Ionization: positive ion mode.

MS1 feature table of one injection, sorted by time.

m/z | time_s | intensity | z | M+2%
607.540 | 1009 | 4.4e1 | - | -
655.544 | 1009 | 3.8e1 | - | -
617.532 | 1009 | 3.8e1 | - | -
631.540 | 1009 | 3.6e1 | - | -
670.556 | 1009 | 2.7e1 | - | -
535.462 | 1009 | 2.4e1 | - | -
186.143 | 1009 | 1.8e1 | - | -
545.441 | 1009 | 1.4e1 | - | -
365.872 | 1009 | 1.4e1 | - | -
690.619 | 1009 | 5.0e1 | - | -
601.493 | 1009 | 3.3e1 | - | -
589.501 | 1009 | 3.2e1 | - | -
642.525 | 1009 | 3.2e1 | - | -
716.655 | 1009 | 2.7e1 | - | -
124.094 | 1009 | 1.3e1 | - | -
427.261 | 1010 | 3.9e1 | - | -
526.486 | 1010 | 3.8e1 | - | -
510.460 | 1010 | 3.5e1 | - | -
304.969 | 1010 | 2.3e1 | - | -
182.189 | 1010 | 3.1e1 | - | -
561.472 | 1010 | 2.9e1 | - | -
549.471 | 1010 | 2.7e1 | - | -
742.642 | 1010 | 2.6e1 | - | -
687.602 | 1010 | 2.4e1 | - | -
625.591 | 1010 | 2.3e1 | - | -
495.423 | 1010 | 1.1e1 | - | -
688.594 | 1011 | 4.3e1 | - | -
743.622 | 1011 | 1.7e1 | - | -
674.604 | 1011 | 4.9e1 | - | -
522.464 | 1011 | 3.5e1 | - | -
601.479 | 1011 | 2.8e1 | - | -
559.455 | 1011 | 2.6e1 | - | -
611.594 | 1011 | 2.3e1 | - | -
640.611 | 1011 | 2.3e1 | - | -
524.471 | 1012 | 3.8e1 | - | -
719.608 | 1012 | 2.2e1 | - | -
717.657 | 1012 | 1.1e1 | - | -
583.553 | 1012 | 3.6e1 | - | -
557.438 | 1012 | 1.5e1 | - | -
664.610 | 1013 | 5.2e1 | - | -
